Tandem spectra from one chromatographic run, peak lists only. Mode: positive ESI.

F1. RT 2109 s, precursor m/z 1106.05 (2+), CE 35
664.40  523
779.46  468
878.46  716
879.53  316
956.72  565
991.65  679
1041.56  354
1088.03  518
1088.87  999
1089.89  319
1091.61  876
1092.65  384
1220.77  700
1221.86  293
1333.80  918
1334.72  303
1432.85  713
1433.85  316
1547.80  786
1548.82  600
1809.01  348
1810.05  289

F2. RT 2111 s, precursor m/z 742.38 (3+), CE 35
417.27  531
530.40  538
560.95  436
646.46  311
677.49  999
702.22  321
710.90  746
711.56  352
731.09  980
766.69  704
775.27  338
805.52  765
840.22  451
848.62  668
878.58  543
896.71  351
905.24  611
991.62  476
1024.76  396
1033.28  853
1105.62  318
1120.65  482

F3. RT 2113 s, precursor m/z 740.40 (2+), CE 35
274.24  195
387.28  371
463.23  104
500.50  349
571.47  204
591.04  281
649.24  102
667.32  97
685.49  506
722.72  134
795.47  128
813.65  643
960.67  464
963.53  141
1017.65  999
1018.66  123
1076.41  170
1093.49  225
1180.79  333
1188.68  90
1206.61  286
1305.61  252

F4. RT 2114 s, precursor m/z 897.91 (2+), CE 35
447.37  241
633.41  115
690.46  420
691.53  142
774.43  109
776.91  120
777.52  999
778.49  295
869.39  94
872.46  98
879.93  181
880.70  284
1000.49  405
1001.51  175
1003.63  128
1018.44  176
1087.43  141
1105.47  91
1330.70  155
1331.80  67
1348.63  126
1349.65  69

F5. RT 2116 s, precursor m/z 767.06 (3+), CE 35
596.67  103
605.38  81
653.11  160
661.88  71
702.21  60
710.61  69
719.63  68
748.72  198
749.59  174
752.48  85
754.87  110
755.63  190
862.38  67
878.33  63
977.56  202
978.59  88
1020.51  88
1021.16  64
1059.88  112
1068.26  292
1069.10  231
1077.27  999

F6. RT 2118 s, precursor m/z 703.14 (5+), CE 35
341.14  145
569.60  999
589.19  136
603.21  609
656.75  143
667.06  147
671.24  157
677.50  666
682.80  138
685.07  301
685.85  143
689.52  147
694.35  137
805.24  219
841.98  144
847.68  521
853.48  833
854.21  973
892.63  320
893.50  190
904.03  542
904.67  428

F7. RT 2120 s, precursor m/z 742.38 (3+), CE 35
417.28  459
530.33  455
561.11  497
677.50  833
702.35  416
710.96  747
724.19  276
731.11  999
766.58  813
775.14  419
805.46  726
840.10  432
878.53  581
896.46  251
904.98  292
962.27  379
991.51  463
998.13  351
1024.92  368
1033.33  777
1105.62  339
1120.60  452

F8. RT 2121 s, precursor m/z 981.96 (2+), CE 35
664.41  74
779.45  111
832.73  92
843.60  120
845.57  89
850.78  77
859.69  539
878.41  66
902.22  153
907.59  214
915.81  149
916.52  999
954.51  62
955.49  81
959.40  62
964.93  753
965.80  213
1085.60  71
1120.72  90
1167.65  69
1184.76  111
1299.60  99

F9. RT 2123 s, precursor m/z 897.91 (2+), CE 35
447.41  198
633.56  110
690.34  373
774.38  78
777.41  999
778.36  86
784.49  48
792.43  49
869.55  63
872.60  76
879.18  109
880.21  343
881.36  62
982.41  52
1000.51  394
1003.64  120
1018.49  189
1069.46  49
1087.49  109
1105.61  52
1330.72  140
1348.67  107

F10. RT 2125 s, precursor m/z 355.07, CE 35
267.00  999
269.05  19
284.88  158
336.19  12
337.07  60
338.29  15
339.16  41

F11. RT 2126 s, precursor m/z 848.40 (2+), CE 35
676.12  122
718.79  140
733.91  230
741.61  139
779.39  159
782.70  262
783.65  331
791.94  331
799.80  141
811.67  123
813.58  111
822.17  193
825.90  448
826.75  150
830.31  476
830.91  734
831.58  999
832.79  115
834.35  372
835.15  274
878.64  140
1354.68  150

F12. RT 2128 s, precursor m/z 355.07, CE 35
267.02  999
269.05  14
284.96  161
336.33  20
337.08  70
339.20  31

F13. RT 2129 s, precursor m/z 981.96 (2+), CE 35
779.51  177
786.04  221
824.04  118
843.32  219
845.47  185
850.71  201
859.47  551
878.54  146
902.07  125
907.31  221
916.07  999
916.91  219
954.58  114
955.62  142
959.71  124
963.44  148
964.49  535
965.26  567
1120.61  194
1167.58  150
1184.74  198
1299.72  199

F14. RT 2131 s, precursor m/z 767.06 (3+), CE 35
596.61  86
605.46  92
653.17  139
662.05  67
729.57  62
739.96  56
746.54  70
748.61  105
749.64  183
754.88  53
755.59  303
911.59  86
977.51  228
978.56  86
1011.91  109
1020.54  79
1021.18  66
1059.97  110
1068.11  212
1068.77  349
1077.33  999
1078.26  69

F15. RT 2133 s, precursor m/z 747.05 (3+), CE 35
431.28  480
544.59  622
573.57  311
632.69  474
691.55  644
711.06  828
724.48  289
728.46  986
729.32  999
734.35  561
735.23  374
735.92  406
766.46  538
819.56  501
840.05  642
848.49  449
878.56  389
905.15  301
976.65  303
1033.13  399
1103.19  325
1120.67  421

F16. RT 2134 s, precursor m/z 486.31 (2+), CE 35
173.19  295
201.02  257
268.90  84
314.08  83
371.26  106
386.38  199
392.22  112
426.14  79
427.07  229
442.06  93
443.12  104
450.20  80
457.99  101
465.90  101
468.01  566
469.17  177
477.25  98
587.36  143
658.43  631
726.44  166
771.57  999
825.52  121

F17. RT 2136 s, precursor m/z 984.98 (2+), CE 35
692.39  63
788.84  162
789.48  138
807.44  68
848.66  141
854.20  70
862.79  999
905.13  89
905.99  76
906.66  185
907.71  79
910.17  80
918.95  393
919.57  351
966.91  59
967.89  137
968.76  73
1019.50  141
1063.50  83
1064.60  57
1148.75  202
1149.72  116

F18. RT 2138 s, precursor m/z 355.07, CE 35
267.05  999
268.99  13
284.52  28
285.14  130
310.87  15
336.37  18
337.09  62
339.03  47

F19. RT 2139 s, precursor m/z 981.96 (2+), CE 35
664.49  114
779.32  156
824.23  151
832.81  90
843.61  150
845.87  111
851.46  113
859.67  496
902.60  98
907.34  143
916.32  999
917.29  201
955.65  92
963.98  133
964.91  659
965.68  341
1085.65  139
1120.65  114
1167.69  93
1184.62  137
1282.75  139
1299.69  159

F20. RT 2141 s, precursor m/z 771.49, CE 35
413.20  554
427.05  229
458.37  341
481.24  307
494.21  291
498.56  313
508.27  226
512.27  999
526.28  724
536.31  248
580.46  238
597.52  286
607.42  385
625.34  493
649.24  256
656.89  309
710.77  266
734.33  440
752.82  445
753.67  457
754.76  231
760.14  259

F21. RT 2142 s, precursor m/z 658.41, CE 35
200.94  160
300.08  422
350.36  127
359.28  228
385.25  319
395.10  203
399.38  245
412.66  233
413.30  622
423.21  169
458.35  999
467.27  195
484.24  302
494.38  116
512.35  409
543.98  228
612.00  175
617.17  274
639.98  826
641.04  161
644.89  140
649.37  176

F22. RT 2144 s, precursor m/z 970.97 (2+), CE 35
664.47  238
775.12  202
779.42  219
821.33  245
840.22  598
848.68  999
878.56  887
879.55  227
887.82  227
891.28  287
896.36  903
897.17  273
904.96  814
905.60  657
950.52  379
953.86  308
991.51  355
1063.54  493
1120.68  777
1121.71  283
1420.76  247
1548.87  227

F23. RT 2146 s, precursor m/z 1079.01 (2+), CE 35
946.55  64
962.65  27
964.42  722
989.01  42
998.16  33
1007.41  46
1032.70  30
1041.44  55
1059.76  33
1061.37  161
1062.27  32
1063.67  43
1094.61  31
1150.60  42
1157.90  29
1175.58  138
1176.55  93
1193.50  999
1264.52  26
1662.99  58
1680.66  124
1681.57  27

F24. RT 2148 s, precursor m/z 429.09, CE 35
208.88  13
314.75  14
318.96  57
341.03  999
357.76  33
358.71  102
368.97  13
382.40  10
387.63  13
393.19  18
409.00  15
410.15  38
411.10  116
412.09  24

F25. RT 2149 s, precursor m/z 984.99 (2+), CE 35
689.52  49
692.57  110
761.50  53
789.20  220
807.47  65
848.97  150
853.85  150
862.72  999
904.99  110
906.49  245
907.60  62
910.29  88
919.22  616
950.44  83
967.22  201
968.14  247
969.42  50
1019.69  145
1063.79  80
1148.68  189
1149.78  79
1448.58  50

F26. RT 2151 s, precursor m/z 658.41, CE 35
201.11  136
246.26  145
299.38  148
300.20  451
359.28  226
385.09  177
395.22  159
399.14  160
413.13  900
458.39  999
467.35  320
484.23  275
494.18  157
512.22  284
598.41  111
611.81  148
620.36  123
622.23  251
638.02  123
639.95  632
640.74  340
648.86  248

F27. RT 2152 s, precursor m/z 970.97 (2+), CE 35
664.40  204
775.27  214
779.45  227
821.36  260
839.92  604
840.65  256
848.68  997
878.50  954
879.60  275
896.36  999
897.13  360
904.99  926
905.62  694
950.48  457
953.53  237
954.28  337
991.68  319
1063.52  534
1120.65  875
1121.77  334
1420.68  241
1548.91  335

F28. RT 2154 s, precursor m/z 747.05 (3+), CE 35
431.39  639
496.47  267
544.41  427
561.18  390
625.14  255
646.84  300
691.47  671
710.95  713
729.39  372
735.37  468
766.36  274
775.10  329
819.61  521
848.65  605
878.57  340
896.71  794
905.33  749
962.22  607
1010.19  584
1018.80  999
1047.20  439
1120.72  442

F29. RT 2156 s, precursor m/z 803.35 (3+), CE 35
732.56  175
737.56  183
755.42  288
758.54  162
759.78  275
761.30  173
765.06  359
766.54  180
770.85  999
782.75  284
785.32  547
786.04  280
788.30  465
791.80  704
897.66  187
954.79  204
1040.72  336
1062.07  174
1063.01  165
1097.44  303
1105.40  180
1111.86  266

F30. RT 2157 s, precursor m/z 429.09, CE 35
318.90  60
341.07  999
357.60  15
358.61  113
368.92  12
370.01  11
383.24  10
385.03  24
393.07  18
409.18  12
410.19  29
411.04  139
412.16  19
429.02  11

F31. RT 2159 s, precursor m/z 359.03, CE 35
147.18  71
225.02  22
245.10  26
268.22  48
269.03  110
270.04  106
271.09  42
284.20  23
286.82  47
299.41  23
303.05  24
312.90  32
314.94  76
315.99  22
318.11  39
323.15  25
327.05  65
330.81  39
338.79  31
340.97  999
342.19  35
342.98  34

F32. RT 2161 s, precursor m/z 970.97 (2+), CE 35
664.41  144
779.48  179
821.41  223
839.83  371
840.59  187
848.68  630
878.48  669
879.54  168
887.68  177
891.24  214
896.47  559
897.12  233
905.25  999
950.55  320
954.20  257
991.63  257
1046.44  135
1063.50  365
1120.64  608
1121.72  179
1420.75  170
1548.79  195

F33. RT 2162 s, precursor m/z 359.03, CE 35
147.10  58
264.98  42
267.99  47
269.03  125
270.00  158
271.16  82
287.13  34
288.07  36
289.10  37
298.96  31
300.28  30
313.00  42
315.04  63
318.07  47
322.94  59
327.02  67
331.12  28
338.92  52
340.30  110
341.01  999
342.12  68
358.79  125

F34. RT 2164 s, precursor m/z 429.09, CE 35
208.98  13
258.03  13
318.90  42
325.01  12
341.14  999
357.95  46
358.80  76
382.91  15
384.05  11
384.93  21
387.73  18
393.09  12
409.09  13
410.36  58
411.13  109
412.10  10

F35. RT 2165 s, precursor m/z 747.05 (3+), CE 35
431.40  602
544.53  488
551.91  352
560.78  522
691.48  865
710.92  996
711.60  329
725.34  339
729.22  999
730.23  334
735.60  513
766.89  539
819.43  401
840.13  535
848.78  440
878.39  392
896.55  352
905.07  341
905.87  331
962.40  364
991.50  374
1120.78  472

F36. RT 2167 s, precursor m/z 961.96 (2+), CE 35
664.21  284
672.47  213
779.44  212
804.42  208
840.00  511
846.62  210
848.50  398
849.15  526
878.70  800
888.26  230
891.29  245
896.93  244
904.80  298
905.54  484
932.16  567
943.88  265
944.75  544
991.57  207
1045.41  624
1120.60  999
1121.68  364
1420.67  348

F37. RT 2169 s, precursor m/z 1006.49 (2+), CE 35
779.45  205
840.23  438
848.74  627
878.58  747
879.57  207
891.25  228
892.51  346
895.98  211
896.59  489
897.20  230
904.94  620
905.57  452
953.50  369
962.31  999
989.43  499
991.57  683
1120.66  792
1121.64  305
1134.58  529
1420.74  277
1548.81  351
1695.86  248

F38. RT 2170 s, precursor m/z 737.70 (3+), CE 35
403.35  653
516.33  407
560.87  345
663.55  640
710.85  551
719.06  576
726.44  556
766.53  664
774.69  369
791.54  581
839.84  490
848.66  477
878.58  444
896.53  516
905.07  999
991.62  424
997.68  562
1024.37  639
1033.00  991
1033.78  364
1091.64  446
1120.56  371

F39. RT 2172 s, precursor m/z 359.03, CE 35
130.02  25
147.12  70
212.27  51
245.24  45
246.26  21
268.02  37
269.02  131
269.98  80
271.13  43
299.17  24
313.06  42
314.15  25
315.07  48
317.86  37
322.97  27
324.45  25
327.00  72
331.10  26
339.33  29
341.00  999
342.15  87
358.94  86

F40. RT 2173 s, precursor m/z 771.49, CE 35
300.26  279
359.41  290
413.14  829
458.51  564
481.34  251
498.45  249
512.33  850
526.30  999
579.77  291
580.79  279
597.38  250
625.46  463
724.92  286
734.43  288
740.65  357
749.44  437
750.33  573
752.82  843
753.87  798
754.51  328
755.93  568
758.84  551

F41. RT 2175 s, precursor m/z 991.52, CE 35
551.73  58
763.42  72
779.44  71
832.96  48
854.60  62
860.59  108
862.58  71
876.48  132
878.45  305
924.89  132
925.88  72
926.75  54
927.56  212
945.77  62
946.68  124
947.66  66
963.61  154
968.36  81
972.97  423
973.73  999
974.68  320
982.08  108

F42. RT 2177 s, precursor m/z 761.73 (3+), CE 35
596.66  242
605.56  299
639.17  112
653.15  345
662.06  163
710.84  127
741.33  159
744.65  155
750.27  999
846.52  149
881.85  114
890.71  108
961.59  655
962.75  112
1004.09  276
1012.74  384
1051.50  139
1052.21  135
1060.51  553
1069.02  706
1069.65  583
1074.64  208

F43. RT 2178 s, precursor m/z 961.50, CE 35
413.27  161
458.26  236
504.50  249
554.28  301
570.29  199
571.31  371
572.20  360
587.32  150
589.24  412
617.37  599
657.36  327
667.30  496
684.65  510
685.47  700
702.49  999
770.34  171
797.68  150
798.54  355
815.40  319
846.46  765
943.37  175
944.57  546

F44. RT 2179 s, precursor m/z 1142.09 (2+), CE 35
617.63  197
846.47  470
847.48  170
873.50  170
890.86  212
910.26  437
938.82  199
947.36  352
948.13  194
961.46  135
969.70  236
978.51  245
1004.00  310
1012.82  185
1029.07  221
1124.84  247
1437.80  464
1438.80  160
1666.94  237
1818.88  999
1819.99  626
1910.90  133

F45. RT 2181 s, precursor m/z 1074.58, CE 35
536.20  167
570.20  196
617.58  298
667.19  312
683.21  166
684.56  162
685.33  219
702.32  302
752.28  183
780.46  431
797.77  313
798.46  510
815.37  432
846.66  792
849.47  186
911.53  238
928.72  188
1029.73  425
1030.64  169
1055.75  999
1056.76  448
1057.54  288

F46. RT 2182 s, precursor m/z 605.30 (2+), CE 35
483.12  144
511.13  110
546.11  165
554.82  96
558.87  97
565.97  149
568.95  147
573.79  90
574.88  190
579.35  94
582.29  140
583.20  142
585.12  116
586.62  212
587.63  999
588.50  330
591.45  157
596.38  307
597.04  157
745.51  99
823.44  108
937.70  157

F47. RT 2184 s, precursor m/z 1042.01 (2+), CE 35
848.81  122
878.57  386
896.43  170
905.33  263
953.72  142
962.31  306
963.47  180
980.79  117
988.61  118
989.31  402
991.58  372
997.83  999
1024.57  134
1092.52  151
1120.70  422
1121.67  125
1205.60  240
1420.70  146
1548.97  136
1695.87  154
1808.91  163
1809.94  126

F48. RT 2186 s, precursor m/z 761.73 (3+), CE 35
596.63  268
605.41  228
639.35  142
644.24  143
652.87  170
653.55  172
661.98  158
711.22  162
719.59  215
741.35  202
744.70  150
749.51  202
750.26  999
961.60  498
962.67  157
1003.79  265
1012.34  250
1013.18  141
1051.71  167
1060.55  619
1068.97  555
1069.60  568

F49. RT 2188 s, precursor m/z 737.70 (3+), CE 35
403.28  779
516.42  371
560.88  609
646.49  358
663.41  680
710.91  805
720.10  385
726.58  751
766.36  516
775.11  586
791.50  573
839.88  411
848.76  493
896.26  405
905.10  999
905.82  379
962.36  363
989.44  376
997.88  537
1024.35  405
1025.18  391
1033.33  980

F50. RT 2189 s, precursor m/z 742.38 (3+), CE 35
417.35  496
530.46  279
560.89  301
646.37  299
667.30  277
676.22  287
677.55  753
710.92  640
724.32  999
725.37  337
731.04  590
766.45  300
775.25  430
805.65  551
839.95  424
848.43  272
878.51  475
896.52  352
905.04  344
1033.18  521
1105.61  279
1120.68  378

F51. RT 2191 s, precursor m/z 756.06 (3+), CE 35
631.15  237
638.86  204
639.64  201
653.20  241
738.21  286
739.01  285
741.36  410
744.00  698
744.73  999
846.51  207
901.83  214
947.57  270
961.60  518
962.57  248
994.89  212
1004.24  303
1011.48  231
1020.95  329
1051.91  296
1060.46  311
1061.13  223
1108.76  228

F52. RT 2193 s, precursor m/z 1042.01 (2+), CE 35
878.52  773
896.39  335
905.15  494
953.42  289
962.38  683
963.59  312
980.33  272
989.02  855
991.58  670
992.75  304
997.53  881
998.15  999
1025.33  328
1092.59  270
1120.65  729
1121.68  340
1205.57  499
1420.71  335
1548.79  378
1549.77  284
1695.85  289
1808.92  362

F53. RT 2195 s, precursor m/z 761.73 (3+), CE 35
596.68  199
605.54  268
644.11  116
652.85  143
653.53  135
662.05  152
719.57  103
741.26  152
744.34  196
749.65  128
750.26  849
947.15  119
961.52  452
962.57  138
1003.99  269
1012.44  174
1013.11  107
1051.95  167
1060.00  148
1060.67  429
1069.33  999
1074.60  167

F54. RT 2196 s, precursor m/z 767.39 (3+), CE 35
596.69  258
605.36  150
606.07  266
644.33  155
653.40  344
662.40  173
711.02  196
719.77  151
746.47  144
748.68  152
749.64  218
755.24  970
755.97  405
862.60  132
975.61  187
976.66  206
977.61  433
1060.28  217
1068.71  639
1069.64  266
1077.45  999
1078.10  516

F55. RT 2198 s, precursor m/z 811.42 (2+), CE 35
629.13  114
630.46  147
672.19  136
681.04  152
737.65  146
741.92  108
744.55  116
762.24  125
785.28  186
792.89  434
793.59  148
794.24  999
797.16  104
802.57  166
860.60  203
969.43  116
975.63  668
1042.27  102
1088.52  427
1189.83  170
1360.98  110
1446.16  122

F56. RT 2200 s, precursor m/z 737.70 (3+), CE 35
403.26  332
516.26  214
546.66  217
560.91  223
646.60  203
663.40  442
664.48  217
702.14  347
711.09  774
719.99  261
726.22  465
766.52  379
791.53  238
848.39  198
878.50  386
896.59  559
905.01  443
905.70  273
989.29  299
998.34  224
1033.38  999
1091.54  245

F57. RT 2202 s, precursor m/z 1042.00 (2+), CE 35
878.54  372
896.93  144
904.92  159
905.58  130
961.90  182
962.57  183
963.52  173
989.43  402
991.56  346
992.62  138
997.82  999
1024.25  197
1025.16  169
1120.64  460
1121.64  150
1205.76  269
1420.82  139
1548.72  175
1549.78  131
1695.87  129
1808.90  176
1809.92  134

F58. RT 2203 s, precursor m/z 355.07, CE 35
266.98  999
269.04  17
284.89  158
310.98  14
336.52  30
337.14  52
339.12  41

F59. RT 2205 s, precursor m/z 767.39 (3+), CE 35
596.68  219
597.44  133
605.72  281
653.20  361
654.07  252
662.56  132
719.80  173
746.41  158
749.20  200
755.07  376
755.78  594
975.62  166
976.58  169
977.51  384
978.58  152
1020.84  146
1061.04  179
1068.18  171
1068.89  381
1069.63  268
1077.41  999
1078.10  487

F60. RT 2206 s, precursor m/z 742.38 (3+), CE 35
417.39  528
530.50  392
560.89  344
677.45  507
678.38  215
711.16  879
724.11  631
725.17  241
730.20  246
731.21  999
766.59  752
775.23  281
805.56  388
839.84  409
848.52  207
849.35  314
878.54  424
905.36  300
991.63  251
1024.69  283
1105.70  233
1120.68  196

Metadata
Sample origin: Homo sapiens
Acquired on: Thermo LTQ XL
Study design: In-gel proteomic characterization of pooled exercise-induced sweat to deepen coverage of the sweat protein content. Pooled sweat was separated on two SDS-PAGE gels with different loading (peptide-based vs protein-based), and gel slices were analysed.
Preparation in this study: Sweat pooled, frozen, lyophilized; SDS-PAGE in 2 gels (175 ug peptides or 2 ug protein), slices excised, in-gel digested, reversed-phase nanoLC-MS/MS (Easy-Spray PepMap) on LTQ XL.
This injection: method: gel loaded with 2ug_Protein; fraction: gel slice S; treatment: exercise on treadmill; material: sweat
Title: The in-gel proteomic characterization of exercise-induced sweat - (part III)
